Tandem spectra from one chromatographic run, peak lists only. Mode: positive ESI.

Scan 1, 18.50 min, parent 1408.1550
# ++++ above 60% of base peak
704.5894 / 887.6473
# +++ 25-60%
703.5824 / 705.5786 / 886.6958 / 888.7451
# ++ 5-25%
718.6385 / 885.9686
# + below 5%
685.6899 / 687.6010

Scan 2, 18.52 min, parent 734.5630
# ++++ above 60% of base peak
184.0283
# ++ 5-25%
185.0255 / 186.0225

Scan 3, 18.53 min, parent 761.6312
# ++++ above 60% of base peak
184.1053 / 576.5711 / 743.4756
# +++ 25-60%
575.6783 / 620.6005 / 621.5117 / 703.4145 / 718.6696 / 727.2585 / 745.7283

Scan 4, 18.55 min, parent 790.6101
# ++++ above 60% of base peak
649.5140
# +++ 25-60%
605.5637 / 732.4915
# ++ 5-25%
184.0483 / 262.3088 / 591.6283 / 603.6325 / 604.6511 / 610.6544 / 730.4401

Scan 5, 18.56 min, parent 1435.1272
# ++++ above 60% of base peak
732.5124 / 733.5492 / 915.5734 / 916.5886
# +++ 25-60%
703.5814 / 704.5747
# ++ 5-25%
746.4734 / 747.5470
# + below 5%
702.4796 / 717.4800

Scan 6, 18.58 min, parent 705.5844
# ++++ above 60% of base peak
184.0745
# +++ 25-60%
185.0781
# ++ 5-25%
186.0788

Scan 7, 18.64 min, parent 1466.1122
# ++++ above 60% of base peak
733.6492
# +++ 25-60%
732.6129 / 734.6191
# ++ 5-25%
746.6106 / 747.6287 / 748.6465 / 916.7498
# + below 5%
915.8701 / 917.8022 / 1407.2054

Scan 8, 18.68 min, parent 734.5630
# ++++ above 60% of base peak
184.0285
# +++ 25-60%
185.0431
# ++ 5-25%
186.0426

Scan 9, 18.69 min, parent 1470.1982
# ++++ above 60% of base peak
732.4919 / 915.5320
# +++ 25-60%
738.6320
# ++ 5-25%
738.0203 / 746.4956
# + below 5%
720.6145 / 752.6288 / 914.2715 / 916.6041 / 921.6904

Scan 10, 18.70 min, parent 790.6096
# ++++ above 60% of base peak
732.6243
# +++ 25-60%
184.0224
# ++ 5-25%
605.5685 / 649.5603
# + below 5%
524.3706 / 603.8007 / 617.5460

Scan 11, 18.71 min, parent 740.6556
# ++++ above 60% of base peak
184.0304
# +++ 25-60%
185.0719
# ++ 5-25%
186.1319 / 599.6150 / 722.7082
# + below 5%
722.0731

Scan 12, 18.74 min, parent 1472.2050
# ++++ above 60% of base peak
733.5667 / 739.6298 / 915.8291 / 916.6410 / 917.5891
# +++ 25-60%
732.5266 / 734.6241 / 738.7220 / 740.6938
# ++ 5-25%
915.0857

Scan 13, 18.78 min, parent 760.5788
# ++++ above 60% of base peak
184.0745
# +++ 25-60%
701.5596
# ++ 5-25%
185.0781 / 186.0789 / 577.5665

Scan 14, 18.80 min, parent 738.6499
# ++++ above 60% of base peak
184.0320
# ++ 5-25%
185.0622 / 721.6655

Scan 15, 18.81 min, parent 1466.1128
# ++++ above 60% of base peak
732.5911 / 733.6033
# +++ 25-60%
734.6049
# ++ 5-25%
746.6372 / 747.6349 / 748.7081 / 916.5916 / 1407.1492
# + below 5%
915.5653 / 917.5957

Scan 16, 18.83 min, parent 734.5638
# ++++ above 60% of base peak
184.0508
# +++ 25-60%
185.0231
# ++ 5-25%
186.0233 / 482.4628

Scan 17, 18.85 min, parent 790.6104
# ++++ above 60% of base peak
649.4898
# +++ 25-60%
605.6082 / 732.5795
# ++ 5-25%
184.0082 / 730.6819 / 731.6537
# + below 5%
650.1605

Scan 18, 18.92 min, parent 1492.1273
# ++++ above 60% of base peak
733.5498 / 759.5914
# +++ 25-60%
732.5179 / 734.5692 / 758.5580 / 760.5720
# ++ 5-25%
747.6106 / 773.5753 / 774.6635 / 1433.1106

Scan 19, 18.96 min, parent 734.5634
# ++++ above 60% of base peak
184.0723
# +++ 25-60%
185.0825
# ++ 5-25%
186.1447 / 482.4580

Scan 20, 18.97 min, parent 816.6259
# ++++ above 60% of base peak
758.6094
# +++ 25-60%
631.6638
# ++ 5-25%
757.7482
# + below 5%
674.5489 / 675.5247 / 756.5466

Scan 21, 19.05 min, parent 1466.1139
# ++++ above 60% of base peak
733.6274
# +++ 25-60%
732.5970 / 734.6103
# ++ 5-25%
746.6954 / 747.6142 / 748.6387 / 916.6359 / 1407.0454
# + below 5%
915.6832 / 917.7101

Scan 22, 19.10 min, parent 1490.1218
# ++++ above 60% of base peak
732.6122 / 758.5800
# ++ 5-25%
746.6055 / 772.6136 / 941.6304
# + below 5%
731.4935 / 915.6866 / 1431.0236

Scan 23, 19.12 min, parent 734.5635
# ++++ above 60% of base peak
184.0112
# +++ 25-60%
185.0300
# ++ 5-25%
186.0198

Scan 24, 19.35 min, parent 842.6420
# ++++ above 60% of base peak
784.6326
# +++ 25-60%
760.5344
# ++ 5-25%
656.8208 / 657.6531 / 701.7269 / 783.5750
# + below 5%
184.0703 / 558.2510 / 560.3268 / 782.6698

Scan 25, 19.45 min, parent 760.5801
# ++++ above 60% of base peak
184.0743
# ++ 5-25%
185.0779 / 186.0786

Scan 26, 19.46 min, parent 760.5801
# ++++ above 60% of base peak
184.0271
# ++ 5-25%
185.0186 / 186.0859
# + below 5%
413.2264 / 478.2595 / 506.3764 / 701.5786 / 717.5590

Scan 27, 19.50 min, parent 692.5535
# ++++ above 60% of base peak
184.0744
# ++ 5-25%
185.0780 / 186.0788 / 692.5558

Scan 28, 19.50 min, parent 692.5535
# ++++ above 60% of base peak
184.0132
# +++ 25-60%
184.9791
# ++ 5-25%
186.0051
# + below 5%
451.3322 / 452.3426

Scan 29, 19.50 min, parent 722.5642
# ++++ above 60% of base peak
184.0743
# +++ 25-60%
185.0779
# ++ 5-25%
186.0787 / 722.5616
# + below 5%
146.9826

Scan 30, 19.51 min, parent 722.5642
# ++++ above 60% of base peak
184.0317
# +++ 25-60%
185.0410
# ++ 5-25%
186.0346 / 598.5156 / 705.6433

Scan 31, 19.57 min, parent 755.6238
# ++++ above 60% of base peak
184.0803
# +++ 25-60%
185.0815
# ++ 5-25%
186.0698 / 696.5423
# + below 5%
572.5801 / 631.6686 / 695.6485

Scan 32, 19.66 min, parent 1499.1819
# ++++ above 60% of base peak
746.5857 / 753.6423
# ++ 5-25%
752.7775 / 760.5875 / 767.6681 / 929.7610 / 1440.2598
# + below 5%
747.5228 / 936.7651

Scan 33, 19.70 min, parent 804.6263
# ++++ above 60% of base peak
184.0745
# ++ 5-25%
605.5571 / 619.5710 / 663.5420
# + below 5%
91.9720 / 97.1018 / 115.1287 / 146.9829 / 776.3041 / 791.7671

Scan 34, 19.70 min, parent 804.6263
# ++++ above 60% of base peak
605.5406 / 619.5512 / 746.5870
# +++ 25-60%
663.5346
# ++ 5-25%
184.0584 / 745.6431 / 761.3229
# + below 5%
490.3907 / 631.6389 / 744.6984

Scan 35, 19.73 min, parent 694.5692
# ++++ above 60% of base peak
184.0326
# +++ 25-60%
185.0126
# ++ 5-25%
186.0173

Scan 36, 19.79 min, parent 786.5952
# ++++ above 60% of base peak
184.0744
# ++ 5-25%
185.0780 / 186.0788 / 367.1963

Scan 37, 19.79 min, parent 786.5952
# ++++ above 60% of base peak
184.0294
# ++ 5-25%
185.0361 / 186.0069 / 743.5613
# + below 5%
367.2111 / 504.2570 / 506.3196 / 726.5473 / 727.5643

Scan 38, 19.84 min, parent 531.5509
# ++++ above 60% of base peak
271.3143
# ++ 5-25%
259.3142 / 289.3249
# + below 5%
105.0012

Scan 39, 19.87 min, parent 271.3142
# ++++ above 60% of base peak
67.0254 / 82.0943
# +++ 25-60%
69.9813 / 149.1897 / 197.1051
# ++ 5-25%
93.1176 / 121.1242 / 135.1383 / 163.2131 / 164.2016

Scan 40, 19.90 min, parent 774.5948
# ++++ above 60% of base peak
184.0560 / 390.3195
# +++ 25-60%
385.2701
# ++ 5-25%
185.0656 / 389.6750 / 756.5231
# + below 5%
186.0444 / 292.2626

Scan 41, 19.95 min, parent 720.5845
# ++++ above 60% of base peak
184.0745
# +++ 25-60%
185.0781
# ++ 5-25%
186.0788

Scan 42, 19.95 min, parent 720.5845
# ++++ above 60% of base peak
184.0421
# +++ 25-60%
185.0355
# ++ 5-25%
186.0430
# + below 5%
677.5723

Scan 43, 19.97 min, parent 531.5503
# ++++ above 60% of base peak
271.3138
# ++ 5-25%
259.3133 / 289.3249
# + below 5%
119.0708 / 201.9830 / 249.2561 / 259.2911 / 314.1581 / 324.0688 / 465.5687

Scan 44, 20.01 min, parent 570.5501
# ++++ above 60% of base peak
272.2778
# +++ 25-60%
225.1866
# ++ 5-25%
135.0512 / 149.0756 / 254.2624 / 271.3309 / 328.3265 / 496.4768
# + below 5%
121.0787 / 123.0463

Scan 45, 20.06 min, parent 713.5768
# ++++ above 60% of base peak
572.5566
# ++ 5-25%
570.5469 / 571.5539
# + below 5%
96.0887 / 147.8658 / 306.6906 / 563.6246 / 636.2240 / 638.7651 / 673.8886

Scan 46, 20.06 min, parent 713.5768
# ++++ above 60% of base peak
572.5372
# ++ 5-25%
570.5615 / 571.5693

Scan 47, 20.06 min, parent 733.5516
# ++++ above 60% of base peak
164.0093 / 570.5508 / 592.5328
# +++ 25-60%
120.9668
# ++ 5-25%
145.9987 / 184.0744 / 448.2842 / 690.5102
# + below 5%
401.2087 / 733.5516

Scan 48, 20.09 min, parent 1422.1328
# ++++ above 60% of base peak
704.5474 / 718.6925
# ++ 5-25%
717.9731 / 732.6588 / 887.6987 / 1363.2366
# + below 5%
705.3362 / 717.0918 / 730.8502 / 901.7111

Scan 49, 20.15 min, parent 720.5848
# ++++ above 60% of base peak
184.0745
# +++ 25-60%
185.0780
# ++ 5-25%
186.0788

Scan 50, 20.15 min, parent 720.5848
# ++++ above 60% of base peak
184.0055
# +++ 25-60%
185.0084
# ++ 5-25%
186.0096

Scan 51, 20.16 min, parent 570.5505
# ++++ above 60% of base peak
272.2866
# +++ 25-60%
225.1822 / 254.3147
# ++ 5-25%
121.0575 / 123.1128 / 135.0558 / 151.1269 / 328.3164 / 496.6079
# + below 5%
514.6142

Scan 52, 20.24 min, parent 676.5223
# ++++ above 60% of base peak
311.2600 / 312.2633 / 313.2662
# ++ 5-25%
267.2894 / 364.2629 / 365.2671 / 366.2708 / 535.5131
# + below 5%
266.2851 / 268.2922

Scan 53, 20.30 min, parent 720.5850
# ++++ above 60% of base peak
184.0745
# +++ 25-60%
185.0781
# ++ 5-25%
186.0789
# + below 5%
184.0510

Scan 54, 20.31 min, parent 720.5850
# ++++ above 60% of base peak
184.0268
# +++ 25-60%
185.0336
# ++ 5-25%
186.0562

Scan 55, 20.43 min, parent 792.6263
# ++++ above 60% of base peak
734.6165
# +++ 25-60%
607.6466 / 651.5909 / 733.5748
# ++ 5-25%
184.0443 / 606.6229 / 774.7321
# + below 5%
605.5521 / 609.6340 / 732.7274

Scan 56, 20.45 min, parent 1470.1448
# ++++ above 60% of base peak
734.5507 / 735.5790
# +++ 25-60%
736.5804
# ++ 5-25%
748.6127 / 749.5710 / 750.6033 / 918.6786 / 1411.2152
# + below 5%
919.6848

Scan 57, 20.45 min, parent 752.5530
# ++++ above 60% of base peak
364.3249 / 365.3166
# +++ 25-60%
366.3318 / 387.3447 / 388.3594 / 389.3681 / 391.3608 / 734.5864
# ++ 5-25%
390.3633 / 392.3243

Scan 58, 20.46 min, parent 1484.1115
# ++++ above 60% of base peak
1117.6292
# +++ 25-60%
736.4740 / 747.6427 / 751.7587 / 1112.9625
# ++ 5-25%
740.5658 / 746.7014 / 757.7279 / 930.8855 / 1103.9768

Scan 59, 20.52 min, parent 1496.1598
# ++++ above 60% of base peak
735.6177 / 761.6412
# +++ 25-60%
734.6400 / 736.5810 / 760.6016 / 762.6112
# ++ 5-25%
748.5365 / 749.6293 / 775.5928 / 1437.0463

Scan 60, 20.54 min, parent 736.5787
# ++++ above 60% of base peak
184.0745
# +++ 25-60%
185.0780
# ++ 5-25%
186.0789
# + below 5%
184.0542

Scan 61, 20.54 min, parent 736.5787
# ++++ above 60% of base peak
184.0084
# +++ 25-60%
185.0086
# ++ 5-25%
186.0370

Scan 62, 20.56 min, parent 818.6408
# ++++ above 60% of base peak
183.9784 / 760.5120
# ++ 5-25%
578.4162 / 677.5903
# + below 5%
480.3894 / 633.5808

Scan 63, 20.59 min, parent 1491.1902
# ++++ above 60% of base peak
760.5858 / 943.5757
# +++ 25-60%
731.6206
# ++ 5-25%
730.6691 / 774.5956
# + below 5%
713.5812 / 745.5724 / 761.5614 / 944.2329

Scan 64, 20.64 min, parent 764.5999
# ++++ above 60% of base peak
184.0744
# +++ 25-60%
185.0780 / 186.0788
# ++ 5-25%
187.0823
# + below 5%
184.0466

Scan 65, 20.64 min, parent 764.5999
# ++++ above 60% of base peak
184.0423
# +++ 25-60%
185.0367 / 186.0457
# ++ 5-25%
187.0661
# + below 5%
705.6154

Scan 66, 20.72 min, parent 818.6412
# ++++ above 60% of base peak
760.6658
# +++ 25-60%
633.6832
# ++ 5-25%
184.0587 / 677.6769 / 758.5589 / 759.5776
# + below 5%
632.9736

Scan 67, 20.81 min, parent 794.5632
# ++++ above 60% of base peak
653.5207
# +++ 25-60%
184.0529 / 652.5804
# ++ 5-25%
651.5182
# + below 5%
654.1396

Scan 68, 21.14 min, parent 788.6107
# ++++ above 60% of base peak
184.0455
# ++ 5-25%
185.0459 / 186.0479 / 506.3829
# + below 5%
441.2443 / 745.4849

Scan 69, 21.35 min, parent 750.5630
# ++++ above 60% of base peak
184.0745
# +++ 25-60%
185.0780
# ++ 5-25%
186.0790
# + below 5%
164.0089 / 184.0464 / 707.5073

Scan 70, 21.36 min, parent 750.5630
# ++++ above 60% of base peak
184.0097
# +++ 25-60%
626.5493 / 707.4706
# ++ 5-25%
185.0142 / 186.0864 / 364.2850 / 387.3154 / 392.3187 / 663.6151 / 706.3874

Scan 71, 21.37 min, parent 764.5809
# ++++ above 60% of base peak
378.3198
# +++ 25-60%
387.3346
# ++ 5-25%
404.3309 / 746.6202
# + below 5%
361.2973 / 623.6171

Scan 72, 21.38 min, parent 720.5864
# ++++ above 60% of base peak
184.0706
# ++ 5-25%
185.0638 / 186.0925
# + below 5%
479.2610 / 480.3937

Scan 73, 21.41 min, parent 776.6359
# ++++ above 60% of base peak
184.0789
# +++ 25-60%
185.0866 / 392.3322
# ++ 5-25%
186.1035 / 385.3271 / 652.6773 / 733.5439 / 758.7604
# + below 5%
635.7031 / 732.6199

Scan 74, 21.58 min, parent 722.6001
# ++++ above 60% of base peak
184.0744
# +++ 25-60%
185.0779
# ++ 5-25%
186.0787

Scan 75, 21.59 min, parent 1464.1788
# ++++ above 60% of base peak
720.6855
# +++ 25-60%
744.5696
# ++ 5-25%
720.0571 / 734.6070 / 758.6107 / 927.6996
# + below 5%
903.5570 / 1405.0835

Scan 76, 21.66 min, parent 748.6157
# ++++ above 60% of base peak
184.0920
# +++ 25-60%
705.5175
# ++ 5-25%
185.0711 / 186.0537 / 607.6016
# + below 5%
386.2752 / 483.4429 / 625.5986

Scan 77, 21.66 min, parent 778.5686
# ++++ above 60% of base peak
392.3062 / 393.3250
# +++ 25-60%
386.3004 / 390.3053 / 394.3070 / 760.5960
# ++ 5-25%
385.2928 / 387.3079 / 389.4059 / 759.7744

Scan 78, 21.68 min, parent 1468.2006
# ++++ above 60% of base peak
720.5768 / 721.5794 / 746.5636 / 747.6150
# +++ 25-60%
722.5751 / 748.5875
# ++ 5-25%
735.6957 / 760.5239 / 761.6370 / 1409.1440

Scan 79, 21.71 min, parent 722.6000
# ++++ above 60% of base peak
184.0744
# +++ 25-60%
185.0779
# ++ 5-25%
186.0788

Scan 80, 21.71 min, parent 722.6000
# ++++ above 60% of base peak
184.0503
# +++ 25-60%
185.0833
# ++ 5-25%
186.0822

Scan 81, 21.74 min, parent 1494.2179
# ++++ above 60% of base peak
746.6335 / 747.6295
# +++ 25-60%
748.6331
# ++ 5-25%
760.6449 / 761.6735 / 762.7482 / 930.6611 / 1435.3433
# + below 5%
929.6210 / 931.7434

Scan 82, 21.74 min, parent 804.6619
# ++++ above 60% of base peak
184.0743
# +++ 25-60%
663.5360
# ++ 5-25%
120.9667 / 164.0095 / 185.0778 / 186.0785 / 386.2780 / 387.2830 / 641.5606 / 745.5206

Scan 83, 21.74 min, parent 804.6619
# ++++ above 60% of base peak
619.6705 / 663.6758 / 745.5993 / 761.5815
# +++ 25-60%
418.3317 / 419.4246 / 420.5100 / 605.6898 / 746.7249
# ++ 5-25%
786.6695

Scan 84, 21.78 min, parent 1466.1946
# ++++ above 60% of base peak
720.5918 / 746.6016
# ++ 5-25%
734.6769 / 760.5974 / 903.6068 / 929.5776 / 1407.2549

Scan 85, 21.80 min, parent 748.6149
# ++++ above 60% of base peak
184.0587
# ++ 5-25%
185.0586 / 186.0626

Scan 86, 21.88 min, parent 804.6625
# ++++ above 60% of base peak
390.2900
# +++ 25-60%
415.2886
# ++ 5-25%
663.5938 / 786.6684
# + below 5%
292.2835 / 523.3281 / 538.3599 / 619.6427 / 746.5488

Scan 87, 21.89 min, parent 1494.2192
# ++++ above 60% of base peak
747.6067
# +++ 25-60%
746.5970 / 748.6277
# ++ 5-25%
760.6558 / 761.6384 / 762.6272 / 930.6261 / 931.6538 / 1435.1160
# + below 5%
929.5510

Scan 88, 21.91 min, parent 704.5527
# ++++ above 60% of base peak
340.2946
# +++ 25-60%
339.2914 / 341.2976
# ++ 5-25%
184.0743 / 266.2853 / 267.2887 / 314.2787 / 364.2635 / 365.2672 / 366.2677

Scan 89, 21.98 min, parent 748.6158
# ++++ above 60% of base peak
184.0746
# ++ 5-25%
185.0782 / 186.0790
# + below 5%
748.6180

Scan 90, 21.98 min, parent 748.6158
# ++++ above 60% of base peak
184.0251
# +++ 25-60%
185.0306
# ++ 5-25%
186.0293
# + below 5%
705.5619

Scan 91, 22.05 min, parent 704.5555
# ++++ above 60% of base peak
563.5494
# ++ 5-25%
340.3135 / 341.3223 / 364.2902 / 365.3056 / 366.2874 / 393.3161 / 686.5736
# + below 5%
339.3321 / 392.3536

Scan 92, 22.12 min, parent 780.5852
# ++++ above 60% of base peak
392.2818 / 393.2963
# +++ 25-60%
387.2971 / 388.2913 / 389.3240 / 394.3097 / 721.5139 / 762.5889
# ++ 5-25%
639.5966 / 737.4569

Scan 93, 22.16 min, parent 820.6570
# ++++ above 60% of base peak
762.6751
# +++ 25-60%
761.6648
# ++ 5-25%
184.1113 / 635.6760 / 679.7122 / 760.7260
# + below 5%
615.5983 / 637.6934 / 802.8134

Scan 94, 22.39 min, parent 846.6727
# ++++ above 60% of base peak
661.6818
# +++ 25-60%
788.7063
# ++ 5-25%
705.6574 / 787.7043
# + below 5%
786.6026

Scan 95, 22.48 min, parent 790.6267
# ++++ above 60% of base peak
184.0744
# ++ 5-25%
185.0779 / 186.0787
# + below 5%
125.0005 / 167.9807 / 185.9913 / 441.2399 / 506.2648 / 747.4955

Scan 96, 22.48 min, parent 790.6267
# ++++ above 60% of base peak
184.0542 / 790.6227
# +++ 25-60%
506.3292
# ++ 5-25%
185.0587 / 441.2842 / 508.3498 / 747.5848
# + below 5%
186.0655 / 443.3192 / 746.5995

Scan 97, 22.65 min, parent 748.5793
# ++++ above 60% of base peak
607.5789
# ++ 5-25%
184.0461 / 605.5829 / 606.6738

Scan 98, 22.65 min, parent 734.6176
# ++++ above 60% of base peak
593.5151
# +++ 25-60%
183.9944
# ++ 5-25%
555.3369 / 614.6553 / 636.5394
# + below 5%
466.2361 / 493.2492 / 494.2861 / 537.5368 / 594.1790

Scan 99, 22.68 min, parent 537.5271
# ++++ above 60% of base peak
281.2566
# +++ 25-60%
225.1791 / 297.2275
# ++ 5-25%
127.1109 / 141.1301 / 155.1399 / 169.1705 / 239.2721 / 263.2677 / 299.3257

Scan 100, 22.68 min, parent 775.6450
# ++++ above 60% of base peak
184.0745
# ++ 5-25%
185.0783 / 634.5802 / 651.5942
# + below 5%
146.9836 / 186.0802 / 650.5935 / 677.5461 / 732.5120

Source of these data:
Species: Homo sapiens
Mass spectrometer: LTQ Orbitrap Velos
Run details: treatment: viral protein S plasmid; time: 48 h; material: cells; strain: HEK293T
Title: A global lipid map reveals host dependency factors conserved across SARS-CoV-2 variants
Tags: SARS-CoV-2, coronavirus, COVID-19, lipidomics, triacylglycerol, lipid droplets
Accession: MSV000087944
